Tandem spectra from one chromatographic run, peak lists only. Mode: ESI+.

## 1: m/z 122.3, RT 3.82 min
# MZ;I
78.9;5
80.8;21
88.0;4
89.9;7
93.9;5
94.9;7
101.8;100
103.9;27
105.0;16
110.1;37
110.7;90
122.0;17

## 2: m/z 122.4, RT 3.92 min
# MZ;I
80.8;9
89.9;4
94.7;4
101.8;100
103.9;12
104.9;9
110.0;17
110.7;85
122.0;4

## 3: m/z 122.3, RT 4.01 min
# MZ;I
78.9;11
80.8;17
89.9;12
94.0;5
94.9;5
101.9;67
104.0;30
104.9;21
110.1;15
110.7;100
122.0;21

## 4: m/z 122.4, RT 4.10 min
# MZ;I
78.9;4
80.8;7
90.0;4
94.9;6
101.9;100
103.9;14
104.8;6
110.2;43
110.8;89
122.1;7

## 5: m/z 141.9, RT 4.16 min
# MZ;I
97.7;55
113.8;100

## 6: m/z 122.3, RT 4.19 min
# MZ;I
78.9;4
80.8;15
89.9;6
93.9;5
101.8;71
104.0;19
104.9;13
110.5;100
121.9;10

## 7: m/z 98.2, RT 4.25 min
# MZ;I
89.2;11
98.4;100

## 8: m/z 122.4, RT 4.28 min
# MZ;I
78.9;3
80.8;7
101.9;69
103.9;11
104.9;5
110.6;100
122.0;5

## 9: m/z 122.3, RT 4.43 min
# MZ;I
59.8;4
78.8;8
80.8;24
89.9;11
94.2;3
94.8;3
101.9;86
103.9;29
104.9;16
110.1;19
110.7;100
111.7;4
122.0;11

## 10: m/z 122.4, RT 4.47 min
# MZ;I
80.8;9
94.9;5
101.8;88
104.0;19
104.9;6
109.9;15
110.7;100
122.1;9

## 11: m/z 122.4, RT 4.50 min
# MZ;I
80.8;7
101.9;100
103.9;8
104.9;5
110.1;15
110.7;85
122.1;5

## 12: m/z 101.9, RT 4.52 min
# MZ;I
81.4;5
90.3;100
99.2;51

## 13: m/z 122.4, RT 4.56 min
# MZ;I
78.9;4
80.8;14
89.9;5
101.9;100
103.9;17
104.9;10
110.2;53
110.8;91
122.0;10

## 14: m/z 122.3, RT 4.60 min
# MZ;I
78.8;4
80.9;15
89.8;5
101.9;85
104.0;21
104.9;9
109.8;13
110.7;100
122.1;11

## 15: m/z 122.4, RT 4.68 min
# MZ;I
80.8;6
101.9;88
104.0;10
105.0;4
110.0;23
110.6;100
122.0;5

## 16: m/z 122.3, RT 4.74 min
# MZ;I
78.9;7
80.7;18
101.9;82
104.0;19
104.9;10
110.0;12
110.7;100
122.0;8

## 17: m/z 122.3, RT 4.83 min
# MZ;I
80.8;7
101.8;86
103.9;10
104.9;8
110.6;100
122.0;7

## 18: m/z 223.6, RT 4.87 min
# MZ;I
137.0;3
148.8;5
161.9;3
163.1;3
165.0;8
167.0;5
177.1;100
178.1;6
179.1;4
181.2;7
182.1;13
183.0;53
187.2;3
195.2;5
200.8;61
205.1;37
206.1;9
207.1;6
209.1;6

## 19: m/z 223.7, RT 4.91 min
# MZ;I
148.9;8
165.0;5
167.0;5
177.0;100
178.0;7
180.0;3
181.1;5
181.9;14
182.8;59
187.1;3
195.0;7
200.3;8
201.0;56
205.1;37
206.1;10
207.1;4
209.1;5

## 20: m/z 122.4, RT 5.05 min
# MZ;I
80.8;5
101.9;96
103.9;10
104.9;3
109.3;5
110.1;13
110.7;100
122.0;5

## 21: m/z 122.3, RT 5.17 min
# MZ;I
78.8;5
80.8;14
101.9;100
103.9;14
104.9;7
110.0;30
110.8;99
121.9;5

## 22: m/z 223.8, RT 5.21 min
# MZ;I
149.0;6
161.7;3
165.0;9
167.1;6
177.0;100
178.0;18
179.1;5
180.1;5
181.1;4
181.9;13
182.9;84
195.1;7
200.2;12
200.9;90
205.1;37
206.1;14
207.0;12
209.0;7

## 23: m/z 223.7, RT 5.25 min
# MZ;I
163.0;3
165.1;6
167.0;5
176.9;100
178.0;9
179.0;5
181.1;5
181.9;11
183.0;64
187.2;4
195.0;4
200.9;79
205.1;33
206.1;11
207.1;6
209.0;7
224.1;6

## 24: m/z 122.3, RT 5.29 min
# MZ;I
80.8;9
101.9;73
104.0;8
105.0;3
109.7;11
110.7;100

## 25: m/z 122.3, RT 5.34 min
# MZ;I
78.8;3
80.8;10
101.9;81
104.0;8
104.9;4
110.0;9
110.7;100
122.1;8

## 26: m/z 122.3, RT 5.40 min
# MZ;I
78.9;4
80.8;19
89.9;5
93.9;4
101.9;80
103.9;23
104.9;9
110.5;100
121.9;13

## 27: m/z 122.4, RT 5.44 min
# MZ;I
80.8;6
101.9;100
103.9;6
104.9;4
110.1;27
110.8;92
122.0;5

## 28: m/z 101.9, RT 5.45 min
# MZ;I
90.3;100
98.5;4
99.3;41

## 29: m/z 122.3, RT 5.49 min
# MZ;I
78.9;5
80.8;14
89.8;4
101.9;89
104.0;16
104.8;5
109.9;17
110.7;100
119.5;3
122.1;7

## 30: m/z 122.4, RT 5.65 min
# MZ;I
80.8;8
101.9;86
103.9;9
105.0;5
109.9;23
110.7;100
122.1;6

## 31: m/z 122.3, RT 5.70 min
# MZ;I
80.8;11
101.9;78
103.9;8
110.6;100
122.0;9

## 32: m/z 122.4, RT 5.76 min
# MZ;I
80.8;6
101.9;91
103.9;6
104.9;5
110.0;20
110.7;100
122.1;4

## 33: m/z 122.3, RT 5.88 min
# MZ;I
78.9;7
80.8;23
93.9;6
101.8;83
103.9;16
105.0;15
110.0;16
110.7;100
119.6;3
121.9;16

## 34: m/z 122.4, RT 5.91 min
# MZ;I
80.8;8
89.9;3
101.9;100
103.9;6
104.9;4
110.0;25
110.8;100

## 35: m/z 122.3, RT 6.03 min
# MZ;I
80.8;10
101.9;91
103.9;9
105.0;6
110.0;28
110.7;100
119.6;3
122.0;8

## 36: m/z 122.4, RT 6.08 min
# MZ;I
80.8;7
101.9;97
103.9;8
104.9;6
110.1;31
110.8;100
122.1;5

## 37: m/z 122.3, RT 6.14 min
# MZ;I
78.9;6
80.8;23
89.9;9
94.9;5
101.9;100
103.9;26
104.9;17
110.2;51
110.8;88
119.4;5
122.0;15

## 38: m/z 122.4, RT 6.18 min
# MZ;I
78.8;3
80.8;11
89.8;3
101.9;80
103.9;11
104.9;6
110.6;100
122.0;7

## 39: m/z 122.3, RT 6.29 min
# MZ;I
78.9;5
80.8;21
90.0;6
93.9;3
101.9;100
103.9;23
104.9;15
110.1;30
110.7;94
122.0;8

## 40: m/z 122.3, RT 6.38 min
# MZ;I
79.0;4
80.7;11
101.9;100
104.0;12
104.9;8
110.1;18
110.7;95
122.0;7

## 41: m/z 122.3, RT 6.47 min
# MZ;I
78.8;5
80.8;24
89.9;7
101.9;100
104.0;22
104.9;13
110.1;31
110.7;72
122.1;16

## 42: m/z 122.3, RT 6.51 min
# MZ;I
78.8;8
80.8;44
89.9;10
94.1;3
94.9;3
101.9;100
104.0;27
104.8;20
110.2;60
110.8;83
119.4;7
122.0;28

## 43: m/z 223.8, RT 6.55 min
# MZ;I
149.1;3
150.0;3
163.1;3
165.1;9
177.0;62
178.1;5
179.1;5
181.1;5
182.0;11
183.0;94
195.1;7
196.1;4
200.9;100
205.0;32
206.1;11
207.2;10
209.1;3

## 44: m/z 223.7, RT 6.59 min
# MZ;I
148.9;7
165.1;6
167.0;3
177.0;100
178.1;5
178.9;5
181.1;8
182.1;15
183.0;63
195.0;7
199.8;6
200.9;90
205.1;37
206.2;10
209.1;7

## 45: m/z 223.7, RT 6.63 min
# MZ;I
149.0;7
165.0;5
177.0;100
179.2;3
180.1;4
181.0;3
181.9;14
183.0;58
187.1;6
195.1;5
200.9;77
205.0;37
206.2;8
207.1;4

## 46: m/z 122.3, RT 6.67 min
# MZ;I
78.9;3
80.8;17
101.9;79
103.9;10
104.9;6
110.6;100
122.0;7

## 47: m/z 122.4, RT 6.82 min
# MZ;I
80.8;4
101.9;100
104.0;5
110.1;24
110.8;95
122.1;5

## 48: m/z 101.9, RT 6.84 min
# MZ;I
90.3;100
99.2;50

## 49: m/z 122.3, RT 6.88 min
# MZ;I
80.8;20
89.9;7
101.9;72
103.9;19
104.9;16
109.9;21
110.7;100
122.0;12

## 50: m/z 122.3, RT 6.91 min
# MZ;I
80.8;19
89.9;4
101.9;85
104.0;11
105.0;7
110.0;14
110.6;100
122.1;11

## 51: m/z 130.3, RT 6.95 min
# MZ;I
56.9;13
73.9;100
83.9;3
87.9;20
88.9;51
101.9;7
112.0;30
113.0;18
118.1;8
118.9;19
130.0;24

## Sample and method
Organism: Maclura tricuspidata
MS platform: LCQ Fleet
Preparation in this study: LCQ Fleet ion trap LC-MS of isolated compounds.
This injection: method: LCQ Fleet; run type: standard
Dataset: Cudrania
